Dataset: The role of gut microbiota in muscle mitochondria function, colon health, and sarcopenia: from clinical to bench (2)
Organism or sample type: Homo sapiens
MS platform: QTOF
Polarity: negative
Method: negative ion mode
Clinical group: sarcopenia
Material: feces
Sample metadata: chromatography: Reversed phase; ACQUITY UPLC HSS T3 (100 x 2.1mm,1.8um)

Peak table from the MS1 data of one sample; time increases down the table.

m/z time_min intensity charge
220.846 5.49 5.1e2 -
405.263 5.49 4.2e2 -
268.953 5.49 3.9e2 -
222.831 5.50 4.6e2 -
258.819 5.50 4.0e2 3
462.284 5.50 4.7e2 -
177.845 5.50 4.1e2 -
345.227 5.50 3.6e2 -
352.144 5.50 3.6e2 -
225.070 5.50 2.3e2 -
607.311 5.51 6.1e2 -
483.204 5.51 5.0e2 -
272.129 5.51 4.0e2 -
271.154 5.51 3.3e2 -
329.232 5.52 4.7e2 -
211.000 5.53 3.3e2 -
173.013 5.54 4.2e2 -
245.895 5.55 3.3e2 -
415.142 5.55 2.9e2 -
983.988 5.55 3.4e2 -
456.270 5.56 4.5e2 -
191.035 5.56 4.1e2 -
429.250 5.56 3.5e2 -
655.311 5.58 4.1e2 -
437.000 5.58 3.8e2 -
363.940 5.58 3.3e2 -
312.137 5.59 4.7e2 -
327.217 5.60 6.4e2 -
197.118 5.60 4.3e2 -
194.956 5.60 4.0e2 -
110.984 5.60 2.5e2 -
166.866 5.61 4.3e2 -
261.170 5.62 3.2e2 -
138.019 5.62 3.1e2 -
313.144 5.63 9.6e2 -
349.120 5.63 4.8e2 -
288.127 5.63 3.2e2 -
172.994 5.64 6.4e2 -
367.210 5.65 4.3e2 -
158.847 5.65 3.6e2 -
981.015 5.65 3.2e2 -
317.147 5.65 3.1e2 -
430.224 5.65 4.7e2 -
399.184 5.66 3.5e2 -
466.264 5.67 6.7e2 -
410.192 5.67 5.9e2 -
383.151 5.67 3.6e2 -
255.160 5.67 3.1e2 -
407.173 5.67 3.1e2 -
273.170 5.68 4.4e2 -
710.316 5.68 3.8e2 -
253.827 5.69 3.2e2 -
269.249 5.69 2.3e2 -
127.113 5.70 9.4e2 -
268.953 5.70 2.8e2 -
440.275 5.70 1.0e3 1
201.149 5.70 3.2e2 -
211.000 5.70 2.9e2 -
217.850 5.71 4.8e2 -
359.269 5.71 4.6e2 -
413.256 5.72 1.0e3 -
431.209 5.72 5.2e2 -
317.144 5.73 4.3e2 -
269.175 5.73 4.1e2 -
267.029 5.74 8.8e2 -
241.144 5.74 3.2e2 -
983.990 5.74 2.7e2 -
364.940 5.75 9.7e2 -
366.938 5.75 6.4e2 -
160.110 5.75 5.4e2 -
218.080 5.75 5.3e2 -
116.050 5.75 4.1e2 -
203.093 5.75 4.0e2 -
170.885 5.75 4.0e2 -
445.189 5.75 1.1e3 -
443.256 5.75 6.7e2 -
523.326 5.75 4.4e2 -
220.094 5.75 2.8e2 -
283.118 5.77 7.4e2 -
331.248 5.78 9.9e2 -
288.127 5.78 7.8e2 -
443.173 5.78 6.5e2 -
193.815 5.78 4.8e2 -
110.984 5.79 3.3e2 -
129.092 5.80 1.1e3 -
183.140 5.80 3.7e2 -
316.134 5.80 3.4e2 -
405.013 5.80 2.9e2 -
253.827 5.80 2.8e2 -
520.909 5.80 2.7e2 -
403.017 5.80 4.1e2 -
311.999 5.80 3.5e2 -
645.290 5.81 5.7e2 -
522.306 5.81 3.8e2 -
269.248 5.81 3.6e2 -
413.198 5.81 3.6e2 -
981.014 5.81 2.5e2 -
201.025 5.82 5.0e2 -
255.159 5.83 3.3e2 -
536.321 5.84 7.7e2 1
498.287 5.84 4.7e2 -
421.977 5.85 9.6e2 -
423.974 5.85 5.2e2 -
459.951 5.85 1.1e3 -
457.953 5.85 1.0e3 -
605.295 5.86 1.1e3 -
443.255 5.86 8.4e2 -
526.247 5.86 5.0e2 -
599.260 5.86 4.5e2 -
262.620 5.86 4.1e2 -
596.286 5.86 3.3e2 -
513.341 5.87 3.8e2 -
365.209 5.88 1.2e3 -
367.207 5.88 4.5e2 -
456.093 5.88 3.4e2 -
78.959 5.88 2.6e2 -
454.097 5.89 4.7e2 -
480.212 5.89 4.2e2 -
569.314 5.89 3.6e2 -
413.254 5.89 3.0e2 -
401.087 5.90 3.3e2 -
610.357 5.90 7.1e2 -
397.168 5.90 3.6e2 -
210.950 5.91 5.1e2 -
125.874 5.92 3.2e2 -
411.236 5.93 3.2e2 -
567.297 5.94 4.7e2 -
606.299 5.94 4.4e2 -
257.175 5.94 4.3e2 -
414.229 5.94 3.0e2 -
255.159 5.95 4.0e2 -
213.150 5.95 3.8e2 -
194.956 5.95 3.7e2 -
103.977 5.95 3.1e2 -
981.017 5.95 2.8e2 -
187.096 5.96 4.9e2 -
513.287 5.96 3.9e2 -
119.947 5.96 3.5e2 -
323.185 5.96 3.4e2 -
211.947 5.97 5.3e2 -
427.179 5.97 4.8e2 -
170.886 5.97 4.1e2 -
350.164 5.98 8.3e2 -
377.199 5.98 4.7e2 -
426.066 5.98 3.4e2 -
546.302 6.00 1.0e3 1
633.310 6.00 4.7e2 -
317.151 6.00 4.3e2 -
268.953 6.00 3.5e2 -
589.165 6.01 1.2e3 1
281.175 6.01 9.6e2 -
564.225 6.01 9.2e2 -
584.248 6.01 8.3e2 1
344.171 6.01 7.7e2 -
578.292 6.01 4.9e2 -
625.263 6.01 4.0e2 -
622.289 6.01 4.0e2 -
151.039 6.01 3.8e2 -
500.278 6.01 3.8e2 -
607.207 6.01 3.8e2 -
628.237 6.02 3.2e2 -
499.916 6.03 2.6e2 -
211.133 6.05 4.5e2 -
410.192 6.05 3.6e2 -
511.300 6.06 5.4e2 -
311.998 6.06 4.4e2 -
581.276 6.06 2.7e2 -
222.831 6.07 4.6e2 -
373.168 6.07 4.5e2 -
218.006 6.07 2.6e2 -
641.334 6.08 8.6e2 1
256.822 6.08 3.8e2 -
119.947 6.09 5.1e2 -
405.263 6.09 4.0e2 -
325.200 6.09 3.0e2 -
363.941 6.09 2.9e2 -
471.286 6.10 4.6e2 -
983.989 6.10 3.8e2 -
495.330 6.11 9.8e2 -
417.923 6.11 7.8e2 -
188.137 6.11 7.5e2 -
315.129 6.11 3.9e2 -
419.919 6.12 8.2e2 -
253.827 6.12 2.6e2 -
287.222 6.13 1.1e3 -
371.190 6.13 3.8e2 -
215.165 6.13 2.9e2 -
455.263 6.13 2.8e2 -
625.339 6.14 1.0e3 1
258.819 6.15 4.3e2 -
198.907 6.16 6.3e2 -
173.013 6.16 4.1e2 -
298.144 6.17 9.6e2 -
407.279 6.17 8.8e2 -
279.159 6.17 4.1e2 -
166.865 6.17 3.3e2 -
521.310 6.18 3.8e2 -
498.287 6.19 1.1e3 -
439.269 6.19 3.5e2 -
125.874 6.19 2.9e2 -
413.199 6.21 1.1e3 -
158.847 6.21 3.3e2 -
243.160 6.22 4.3e2 -
217.850 6.22 3.9e2 -
270.974 6.22 3.0e2 -
253.827 6.23 2.8e2 -
393.267 6.24 5.2e2 -
316.135 6.24 5.1e2 -
204.030 6.24 8.4e2 -
159.045 6.24 8.2e2 -
559.274 6.24 5.6e2 -
371.188 6.24 3.6e2 -
441.998 6.25 5.4e2 -
404.024 6.25 4.8e2 -
317.135 6.25 4.6e2 -
315.135 6.26 1.2e3 -
440.000 6.26 7.0e2 -
277.144 6.26 5.4e2 -
639.318 6.26 3.7e2 -
393.152 6.26 3.6e2 -
552.306 6.26 3.2e2 -
409.183 6.26 3.1e2 -
299.185 6.27 5.4e2 -
520.908 6.27 2.9e2 -
307.118 6.28 4.3e2 -
411.237 6.29 4.1e2 -
103.977 6.29 3.6e2 -
177.845 6.30 3.2e2 -
589.300 6.31 5.0e2 -
441.240 6.32 8.8e2 -
341.196 6.32 4.7e2 -
439.269 6.32 3.0e2 -
467.209 6.33 5.3e2 -
329.232 6.34 5.1e2 -
465.285 6.35 1.0e3 1
315.129 6.35 2.6e2 -
110.984 6.36 2.8e2 -
373.167 6.37 4.6e2 -
493.314 6.37 4.2e2 -
529.279 6.37 3.0e2 -
211.946 6.39 7.8e2 -
411.183 6.39 5.4e2 -
463.306 6.39 3.3e2 -
81.954 6.39 3.4e2 -
285.206 6.40 4.2e2 -
528.263 6.40 3.6e2 -
241.144 6.41 4.6e2 -
179.841 6.41 3.8e2 -
166.865 6.43 4.8e2 -
327.217 6.43 3.6e2 -
334.169 6.44 6.1e2 -
955.968 6.44 5.1e2 -
317.149 6.44 4.9e2 -
141.128 6.44 7.9e2 -
511.300 6.44 5.0e2 -
397.166 6.44 3.5e2 -
409.172 6.45 1.1e3 -
172.883 6.46 3.2e2 -
485.304 6.47 3.2e2 -
158.847 6.47 2.6e2 -
509.347 6.48 5.9e2 -
487.340 6.48 3.9e2 -
285.124 6.48 2.8e2 -
192.958 6.49 8.5e2 -
603.280 6.49 4.0e2 -
520.909 6.49 2.8e2 -
329.232 6.49 9.8e2 -
222.836 6.49 3.4e2 -
407.279 6.50 3.6e2 -
505.326 6.51 3.8e2 -
565.281 6.53 4.6e2 -
222.830 6.53 4.5e2 -
528.262 6.53 6.8e2 -
411.184 6.53 4.7e2 -
263.628 6.54 6.3e2 -
981.015 6.54 2.8e2 -
467.209 6.55 3.0e2 -
439.268 6.55 2.4e2 -
509.286 6.56 9.8e2 -
556.217 6.56 3.5e2 -
103.977 6.57 3.6e2 -
327.217 6.58 3.7e2 -
441.284 6.59 4.9e2 -
369.173 6.60 9.0e2 -
195.933 6.60 7.6e2 -
467.299 6.60 5.2e2 -
511.326 6.60 2.9e2 -
461.290 6.61 3.8e2 -
145.864 6.61 2.9e2 -
283.151 6.63 2.5e2 -
119.947 6.64 4.2e2 -
326.015 6.64 3.7e2 -
575.359 6.64 2.7e2 -
399.184 6.65 3.5e2 -
495.330 6.66 3.6e2 -
465.285 6.66 3.1e2 -
363.941 6.67 3.3e2 -
158.846 6.67 3.0e2 -
520.326 6.68 8.4e2 -
255.160 6.68 7.2e2 -
500.321 6.68 7.1e2 -
405.263 6.68 6.3e2 -
275.035 6.68 4.6e2 -
571.292 6.69 2.9e2 -
407.279 6.70 6.9e2 -
441.284 6.70 3.5e2 -
467.209 6.70 3.5e2 -
298.144 6.71 7.0e2 -
172.883 6.72 3.9e2 -
182.930 6.72 3.2e2 -
270.974 6.72 2.6e2 -
245.895 6.73 8.6e2 -
243.160 6.73 6.5e2 -
483.293 6.73 2.8e2 -
218.006 6.73 3.5e2 -
499.917 6.73 3.0e2 -
531.298 6.74 3.5e2 -
326.013 6.74 3.0e2 -
222.830 6.75 3.3e2 -
634.887 6.75 2.6e2 -
981.014 6.76 2.5e2 -
173.013 6.77 3.6e2 -
583.264 6.78 4.3e2 -
421.129 6.78 1.1e3 -
471.114 6.78 3.5e2 -
377.200 6.79 3.5e2 -
417.321 6.80 9.3e2 -
170.886 6.80 5.6e2 -
243.791 6.80 2.9e2 -
258.819 6.81 2.9e2 -
114.934 6.82 3.5e2 -
567.297 6.82 3.4e2 -
270.974 6.82 3.1e2 -
511.272 6.83 6.8e2 -
554.202 6.83 5.0e2 -
110.984 6.84 4.1e2 -
145.864 6.84 3.4e2 -
224.826 6.84 3.3e2 -
329.232 6.85 6.4e2 -
425.198 6.85 4.8e2 -
506.310 6.86 8.5e2 -
539.302 6.86 7.3e2 -
218.876 6.86 5.5e2 -
393.276 6.86 5.1e2 -
393.233 6.86 3.5e2 -
451.061 6.86 3.2e2 -
369.173 6.87 8.0e2 -
293.175 6.87 7.1e2 -
497.294 6.87 2.7e2 -
529.865 6.87 2.7e2 -
357.173 6.88 1.0e3 -
503.266 6.88 5.8e2 -
532.143 6.88 5.5e2 -
405.263 6.88 4.7e2 -
568.120 6.89 1.1e3 -
570.117 6.89 1.1e3 -
492.256 6.89 1.1e3 1
465.237 6.89 9.2e2 -
489.282 6.89 6.8e2 -
527.228 6.89 6.7e2 -
363.941 6.89 4.3e2 -
879.525 6.89 4.0e2 -
505.250 6.89 3.5e2 -
877.509 6.89 3.0e2 -
483.294 6.89 2.9e2 -
571.217 6.89 2.6e2 -
371.162 6.90 4.0e2 -
157.088 6.90 3.6e2 -
467.235 6.90 3.4e2 -
465.287 6.90 3.3e2 -
311.186 6.91 6.0e2 -
491.299 6.92 3.2e2 -
187.134 6.93 6.2e2 -
377.198 6.93 2.9e2 -
479.300 6.93 5.4e2 -
391.284 6.93 5.3e2 -
572.341 6.93 5.1e2 -
393.239 6.93 2.3e2 -
568.254 6.95 5.1e2 -
515.303 6.95 3.0e2 -
506.264 6.96 8.4e2 -
530.308 6.96 7.3e2 -
562.298 6.96 6.9e2 -
919.598 6.96 5.6e2 -
197.765 6.96 3.9e2 -
609.147 6.97 6.0e2 -
611.143 6.97 5.7e2 -
467.298 6.97 4.3e2 -
942.533 6.97 3.8e2 -
573.171 6.97 3.6e2 -
465.319 6.98 7.7e2 -
528.317 6.98 3.1e2 -
115.921 6.98 2.6e2 -
501.297 6.98 2.4e2 -
143.108 6.99 8.1e2 -
509.193 6.99 4.1e2 -
572.184 6.99 3.3e2 -
203.832 7.01 2.8e2 -
163.076 7.02 1.0e3 -
494.226 7.02 4.8e2 -
